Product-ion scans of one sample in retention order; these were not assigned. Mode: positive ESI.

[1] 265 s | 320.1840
strong (>30%): 302.2112 303.2156 274.2200
medium (5-30%): 256.2094 187.1513 275.2195 284.1994 162.1522 161.1403 274.2054 122.0957 188.1565 162.1299 148.1152 131.0839 122.1028 114.0906 278.0875 277.1525 147.1173 145.1111 274.1822 275.2400 136.1093 229.1958 177.0443 201.0565 222.1526 303.2355
weak (<5%): 192.1329 113.1222 233.1657 260.1621 229.1854 133.1031 152.1084

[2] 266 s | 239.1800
strong (>30%): 112.1136 157.1399 157.1313 100.1122
medium (5-30%): 100.1175 83.0852 158.1344 101.1256 183.0213 81.0716 119.0864 139.1204 98.0972 105.0689 75.0565 98.1046 205.1647 84.0834 55.0554 95.0495
weak (<5%): 140.1075 137.0511 147.0388 162.1420 196.1137 221.1989 225.1102 107.0819 199.0574 83.0809 77.0435 81.0501 138.1010 152.0602 156.0820 221.0628

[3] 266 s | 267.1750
strong (>30%): 185.1294 103.0492 85.0405 103.0557
medium (5-30%): 133.0565 140.1072 186.1291 104.0528 139.0072 95.0872 153.0940 224.0820 209.1977 116.9757 153.0209 196.0419 195.1110 249.2260 83.0875 142.1230 156.0732 154.1221 95.0163 114.0613 191.0236 106.0771 168.1274 123.0843 153.0576 103.0257 145.1021 192.1076 211.1176 83.0502 145.9274 149.0589

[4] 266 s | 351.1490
strong (>30%): 311.1825 333.1696
medium (5-30%): 293.1746 316.1674 184.1530 333.1884 293.1315 307.1444 310.1897 289.1505 256.1775 308.0734 251.1815 323.0889 151.0856 263.1664 129.1027 95.0904 139.1136 161.1334 265.1120 176.9678 177.0558 249.1448 252.1458 179.9733 157.0689 239.1073 244.2333 351.1440 334.2625 248.0995 325.1163 336.0571 289.1578 119.0936

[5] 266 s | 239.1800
strong (>30%): 112.1123 157.1330 100.1147
medium (5-30%): 83.0871 75.0605 158.1348 113.1179 83.0814 55.0529 98.0942 232.1796 70.0682 113.1121 196.1319
weak (<5%): 84.0877 193.0889 142.0698 156.0676 86.0975 106.0656 140.1170 221.1814 122.0679 127.0593 135.0481 137.0580 67.8841 92.0512 127.0413 108.9756 149.1109 194.0738 209.0447 83.9757 122.0984 82.0513

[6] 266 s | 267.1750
strong (>30%): 103.0517 185.1264 185.1359
medium (5-30%): 85.0414 138.0160 139.0100 140.1112 165.0925 167.1141 153.0243 140.1043 173.1026 112.1072 147.1261 249.1066 98.0608 119.0531 104.0527 112.9951 186.1342 123.0464
weak (<5%): 121.0640 145.0977 119.0866 198.1150 95.0246 167.1249 97.0292 203.1382 143.0825 159.0430 181.0204 163.0086 154.0616 193.0837 67.0555

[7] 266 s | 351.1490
strong (>30%): 311.1831
medium (5-30%): 293.1707 333.1663 333.1564 307.1605 168.0637 235.1354 141.0957 107.0886 235.1220 308.0734 141.0609 263.1614 77.0345 288.1819 112.0852 334.1693 143.0484
weak (<5%): 163.1124 291.2043 109.0712 135.0823 180.0760 169.0347 243.1403 319.0652 217.0690 259.0700 290.1236 219.0764 186.0036 190.1332 237.1252 209.0384 161.9753 297.2624

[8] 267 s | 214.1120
strong (>30%): 86.0586 86.0648
medium (5-30%): 121.0259 168.1398 114.0570 83.0921 96.0432 142.0933 96.0503 157.0654 87.0594 134.0577 55.0542 185.1105 83.0845 115.0593 69.0023 121.0422 139.0367 168.1199 114.0969 154.0598 97.0357 121.0359 106.0705 114.9985 181.0791 146.0027 90.9034 69.0322 87.0473 121.0066 112.9687 129.0656 206.8945 113.0602

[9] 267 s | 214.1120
strong (>30%): 86.0609 83.0886 114.0541
medium (5-30%): 114.0594 97.0309 86.0672 121.0270 168.1438 131.9337 55.0539 96.0438 96.0499 161.0663 84.0934
weak (<5%): 93.0348 170.1030 87.0640 121.0386 153.0153 157.1060 182.1125 81.0726 168.1735 100.1160 141.0387 97.0208 56.9637 133.0304 134.1032 144.8533 107.0773 137.0978 196.1326 199.1331 135.0822 138.9812

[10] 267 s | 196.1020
strong (>30%): 86.0609
medium (5-30%): 96.0511 97.0283 103.0575 113.9671 117.0832 168.1386 105.0314 182.0820 140.0378 67.0544 105.0658 97.0249 169.0949 121.0291 125.0780 84.0854 92.9640 114.0511 135.0097 154.0641 168.0756 182.1083 107.0481 136.0732
weak (<5%): 127.0543 152.0631 165.0676 167.0855 169.1015 168.1308

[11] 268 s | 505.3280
strong (>30%): 487.3429 469.3304 488.3456
medium (5-30%): 205.1628 231.1332 470.3285 441.3360 470.3498 223.1729 409.3084 417.1346 161.1343 213.1284 451.3289 185.1340 433.3091 427.3174 451.3149 187.1545 439.3363 452.3346 415.3040 459.3469 411.2862 145.0967 442.3308 279.1190 307.2388 203.1456 187.1458 183.1174 444.1167 393.2811 207.1776 161.1437 394.2817

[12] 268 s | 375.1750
strong (>30%): 357.2054 357.2257 313.1991 358.2278 133.1051
medium (5-30%): 295.1801 206.1235 165.0582 315.0908 313.1790 158.1024 115.0990 283.1914 293.1242 210.1659 294.1011 243.0962 118.0580 139.0808 225.0299 339.2076 140.0563 240.9278 275.0570 228.1640 159.0741 171.0438 193.0856 204.0359 121.0634 137.0591 159.0134 180.1364 200.1002 213.1029 214.1177

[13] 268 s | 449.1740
strong (>30%): 391.1960
medium (5-30%): 236.1317 434.0781 236.1216 186.1436 431.9736 431.1281 392.2047 133.0754 199.1511 263.0908 237.1689 172.1405 409.2213 133.0333 157.0902 278.0924 288.0382 95.0842 158.0961 350.1349 205.0529 219.0661 326.3505 402.2409
weak (<5%): 356.0840 386.1399 412.2751 424.0796 255.1072 264.1085 278.0728 285.1270 305.9984 234.0487 283.0973

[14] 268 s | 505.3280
strong (>30%): 487.3443 469.3314 488.3492
medium (5-30%): 470.3387 223.1700 441.3342 205.1560 409.3098 451.3285 231.1415 451.3121 161.1328 187.1464 470.3267 457.3277 203.1427 249.1491 173.1350 175.1507 225.1616 425.3131 459.3466 205.1687 221.1562 457.3432 133.1011 159.1180 263.1267 415.3076 443.3126 199.1482 105.0703 183.1268 215.1557 469.2455 442.3515

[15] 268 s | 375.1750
strong (>30%): 357.2318 329.1755 191.0753 358.1832 313.2021 317.1327 200.0564 247.1478 206.1448 153.0582 255.1217 290.2705
medium (5-30%): 85.0683 357.2179 135.1139 147.0854 90.0515 223.1509 252.1273 293.0551 293.9679 294.0077 148.1127 154.0677 161.0680 224.0278 242.1033 244.9897 311.0562 317.1250 200.1004 113.0615 191.0324 269.1244 116.1032 142.0628

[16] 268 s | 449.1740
strong (>30%): 391.1940 236.1328 392.1928
medium (5-30%): 237.1348 257.1302 128.1032 121.0328 182.1646 351.2153 257.0824 244.1258 305.7286 221.0615 380.1344 145.0542 353.2154 281.0878 229.1341 199.0611 345.0588 393.9581 120.0508 347.1104 235.1100 340.1492 195.0628 214.1992 249.0516 260.7130 414.2343 178.1157 253.1474 377.2814 399.1507 440.8109 215.1281

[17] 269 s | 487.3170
strong (>30%): 469.3322 205.1589 451.3242
medium (5-30%): 470.3360 409.3154 231.1378 213.1293 223.1707 187.1465 145.1057 175.1493 231.1501 173.1339 249.1856 189.1286 161.1289 105.0713 185.1356 209.1301 231.1823 434.3239 147.1147 415.3029 165.1264 261.1677 427.3161 393.2820 95.0855 133.1064 433.3188 223.1467 368.1033 201.1666 189.1719 403.3065 457.3313

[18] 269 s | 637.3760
strong (>30%): 619.3901 601.3845 620.3895 619.3632 469.3347
medium (5-30%): 433.3078 601.3578 451.3232 573.3766 487.3492 147.1191 602.3754 397.3051 583.3660 346.1185 452.3301 470.3383 423.3273 602.3973 175.1531 219.1818 223.1551 203.1489 205.1933 223.1648 605.1082 231.1374 409.3368 187.1501 211.1511 267.1976 163.1150 221.1498
weak (<5%): 103.0395 249.1857 441.3275

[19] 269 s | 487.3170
strong (>30%): 469.3325 451.3193 205.1564 231.1379 205.1653
medium (5-30%): 187.1469 159.1164 175.1484 185.1339 189.1313 223.1643 409.3162 457.3428 147.1140 223.1786 433.3086 452.3143 223.1528 203.1408 470.3412 247.1413 145.1026 206.1708 149.1048 189.1648 161.1345 452.3336 231.1487 171.1218 415.2978 443.3246 183.1219 157.0995 249.1906 133.0984 231.1720

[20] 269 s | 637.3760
strong (>30%): 619.3853 601.3806
medium (5-30%): 451.3238 469.3288 602.3745 620.4020 433.3155 620.3761 601.3594 203.1479 415.2909 500.2366 505.3656 470.3362 452.3332 231.1337 487.3342 583.3784 147.0659 147.1246 249.1894 469.3513
weak (<5%): 189.1282 123.0870 205.1716 458.3520 231.1451 189.1636 413.3221 406.3232 175.1499 583.3441 541.3417 393.2763 307.1805 365.2809

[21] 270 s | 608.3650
strong (>30%): 133.0857 177.1119 89.0595
medium (5-30%): 133.0953 591.3625 221.1404 131.0691 608.3650 87.0463 309.1927
weak (<5%): 353.2229 491.7362 592.3578 459.2836 134.0890 565.1776 402.2588 327.2076 565.2955 502.2236 305.0597 178.1141 592.3867 175.1042 547.3382 219.1493 113.0573 441.2858 576.2995 509.2902 587.2770 555.1479 203.0933 249.1793 543.2799 492.1804

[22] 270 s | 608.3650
strong (>30%): 133.0863 177.1124 89.0598
medium (5-30%): 591.3590 131.0705 87.0433
weak (<5%): 134.0919 221.1387 592.3449 599.2617 265.1599 309.1852 327.2133 371.2328 547.3423 265.1729 178.1059 592.3669 131.0833 283.1762 393.3835 175.0914 134.0861 415.2758 90.0680 222.1417 500.7335 408.8036 177.0603 161.0293 588.2835 219.1194 441.2659 179.1306 125.0608 190.0368

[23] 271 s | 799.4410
strong (>30%): 487.3407 469.3310 505.3556
medium (5-30%): 249.1845 619.3857 488.3421 470.3379 451.3228 469.3483 637.3998 620.3918 488.3612 506.3519 203.1411 267.1949
weak (<5%): 145.0526 781.4306 601.3657 133.0536 250.1880 223.0631 433.3184 457.3325 205.0498 452.3130 649.4073 781.4664 259.0830 241.0762 441.3263 650.3969 425.3008 221.1844 267.2098 433.3040 782.4691

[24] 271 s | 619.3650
strong (>30%): 469.3341 619.3641 601.3783 602.3809 451.3179 470.3356
medium (5-30%): 433.3064 223.1693 601.3593 205.1599 433.3232 451.3350 231.1461 203.1437 452.3323 583.3663 249.1884 187.1507 434.3236 173.1343 161.1330 175.1578 249.1455 487.3272 103.0415 403.3009 231.1335 559.3757 589.3842 393.2729 584.3624 119.0841 249.1795 416.3076 147.1205 409.3106

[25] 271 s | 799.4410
strong (>30%): 487.3416 469.3322 505.3528
medium (5-30%): 619.3939 249.1885 488.3488 249.1786 451.3171 506.3569 620.3773 620.3989 250.1913
weak (<5%): 145.0489 470.3218 470.3410 601.3675 781.4726 241.0736 537.3611 163.0619 205.1571 133.0522 637.4175 637.3934 764.3743 638.3960 782.4516 441.3303 649.3944 752.3406 97.0293 423.3231 115.0450 238.1820 175.1427 460.3362

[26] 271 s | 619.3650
strong (>30%): 469.3367 601.3724 205.1564 589.3774 559.3746 602.3881 451.3235 433.3072 231.1366 469.3164 147.1222 583.3748
medium (5-30%): 145.0571 421.3170 155.0945 433.3206 231.1677 583.3586 584.3682 213.1253 487.3383 439.3282 602.3657 163.1492 583.3957 452.3065 223.1682 434.3187 410.1706 472.3616 201.1624 542.3503 351.0986 601.4129 187.1476 386.1872

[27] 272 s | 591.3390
strong (>30%): 133.0841 133.0904 89.0591 177.1118
medium (5-30%): 89.0667 87.0443 219.0685 131.0717 175.1120 406.2859 177.1236 591.3340 573.1375
weak (<5%): 221.1405 223.1583 347.0730 472.7110 573.3660 338.1183 548.2493 297.1070 90.0602 547.3328 449.2757 476.2207 555.1949 353.1496 508.0842 117.0993 229.1116 117.0938 90.0667 326.0814 422.1596 283.1797 412.0060

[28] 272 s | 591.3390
strong (>30%): 89.0598 133.0859 177.1125
medium (5-30%): 87.0468 134.0987 134.0889 131.0709 407.8969 242.1531
weak (<5%): 87.0407 221.1437 575.8401 90.0646 221.1322 177.0566 265.1865 195.1303 574.2592 371.2337 476.2388 99.0471 457.2095 375.1115 385.4573 534.2455 591.3319 207.0713 208.1253 331.1615 494.2322 222.1447 546.8538 248.0539 103.0628 197.1421 399.8216

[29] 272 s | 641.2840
strong (>30%): 339.1007 583.2952 286.1820 638.0760 297.0354 281.0850 92.0540 428.1407 439.2386 371.1188 390.2239 430.1505 536.2510 583.2740 335.1897 72.0779 130.0489 374.0931

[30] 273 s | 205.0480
strong (>30%): 163.0327
medium (5-30%): 136.0216 203.0635 151.0346 164.0335
weak (<5%): 164.0406 203.0811 137.0276 152.0331 176.0378 175.0390 177.0470 135.0125 124.0274 109.0081 175.0296 150.0432 109.0152

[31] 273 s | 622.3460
strong (>30%): 103.0384 133.0873 605.3417 89.0603
medium (5-30%): 177.1144 604.4116 606.3362 235.1127 177.1219 194.0894 600.4422 221.1359 207.1285 447.2267 377.3024 582.2004 323.1825 517.2963 133.0790 382.1157 120.0898 265.1723 371.1128 604.3093 89.0477 117.0904 147.0611 564.2711 131.0700 163.0957 307.0834 175.0925 535.1934 345.1187 396.3561 519.2972

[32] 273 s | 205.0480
strong (>30%): 163.0323
medium (5-30%): 136.0219 203.0632 164.0352 151.0331
weak (<5%): 109.0092 175.0364 137.0230

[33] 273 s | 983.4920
strong (>30%): 983.4816
medium (5-30%): 937.7797
weak (<5%): 659.3979 940.1299 648.0833 874.7145 126.0538 903.0880 910.9073 949.3021 449.1030 193.0803 369.1139 798.1967 907.9589 925.1227 800.3205 661.2076 961.3956 248.1274 385.1188 391.9283 445.2161 644.1852 765.8525 879.2703 938.8831 575.8191 193.0509 410.1428 615.1555 834.8034 446.4873 657.1821 684.2866 690.3723

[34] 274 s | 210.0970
strong (>30%): 195.1028 195.1143 194.0995 196.1036
medium (5-30%): 208.1139 208.1070 165.0726 105.0703 105.0784 132.0879 117.0569 84.9623 133.0985 154.0805 137.1310 178.9929 179.1205 141.0785 167.9979 139.0524 106.0730 133.0307 151.0447 86.9581 120.0800 156.0547 91.0574 120.0276 165.1121 179.0128 181.0945 104.0493 141.0681 145.0159 149.0481 153.0613

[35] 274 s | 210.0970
strong (>30%): 195.1056
medium (5-30%): 167.0686 107.0055 208.1080 110.0798 180.0956 140.9566 196.0846 155.0819 208.0817 91.0587 86.9551 127.0602
weak (<5%): 132.0208 139.0404 182.1033 169.0921 206.0931 93.0399 111.0116 121.0711 103.0545 116.0651 122.1063 123.9661 132.0802 174.0806 208.1225 82.0649 93.0702 149.0939 155.0200 167.0864 195.0195 69.0335 119.0766

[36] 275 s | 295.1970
strong (>30%): 196.1342 114.0580 197.0425
medium (5-30%): 113.0715 122.0775 87.0525 83.0917 83.0866 114.0514 196.1504 192.1086 159.1323 268.0690 86.0617 105.0707 71.0477 213.1614 278.1258 115.0541 238.9908 175.1330 177.1134 81.0691 109.9844 183.0358 252.0800 159.0991 171.1749 247.1726 195.1546 214.1635 130.9486 214.1254 236.1122 239.1537 58.9402

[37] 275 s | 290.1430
strong (>30%): 208.0971 191.0706 136.1122 148.0757
medium (5-30%): 131.0492 190.1284 192.0688 176.0464 176.0610 208.1318 103.0528 209.0973 193.0830 190.1171 190.0829 130.0736 272.1690 147.0654 167.0733 192.0800 118.0419 176.0686 193.0730 203.0380 118.0488 147.0739 177.0747
weak (<5%): 144.0487 186.0667 220.9241 158.0591 122.0653 174.0567 137.1190 228.0309 133.0470

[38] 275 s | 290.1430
strong (>30%): 191.0718 208.0980 136.1127
medium (5-30%): 131.0501 176.0597 148.0504 190.1207 173.0625 190.1311 208.1341 149.0664 192.0691 149.0585 209.0999 176.0697 147.0654 175.0684 119.0467 193.0700 261.1443 167.0673 204.1433 83.0848 156.0531 158.0675 190.0895 118.0721
weak (<5%): 192.0803 177.0736 131.0428 147.0719 118.0432 145.0663 176.0467 132.0528 261.0791

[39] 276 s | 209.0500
strong (>30%): 103.0547 105.0760 77.0397 91.0533 149.0668 91.0600 79.0565
medium (5-30%): 108.0574 121.0626 103.0623 195.1084 135.0898 123.0442 105.0672 120.0617 135.0832 131.0513 69.0338 131.0446 163.0705 117.0793 84.9638 165.0696 79.0497 92.0611 122.0798 163.0838 78.0431 176.0473 133.0581 78.0369 164.0788 122.9470 181.0841 70.0635 81.0747

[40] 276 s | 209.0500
strong (>30%): 135.0820 79.0551 77.0399 69.0349 105.0729 103.0544 123.0427 159.0506 182.0957 77.0468 91.0527
medium (5-30%): 84.9570 107.0529 195.1106 133.0638 108.0535 84.9628 120.0569 103.0483 132.0568 182.1046 136.0907 149.0591 148.0549 93.0725 135.0444 117.0725 165.0796 85.0388 150.0685 116.0564 69.0258 165.0929 134.9633 123.0484 137.0990

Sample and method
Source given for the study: cover crops
Preparation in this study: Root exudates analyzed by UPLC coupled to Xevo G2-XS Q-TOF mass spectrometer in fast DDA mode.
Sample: material: root exudate
Title: CoverCrop RootExudates LCMS/MS DDA
Keywords: cover crops
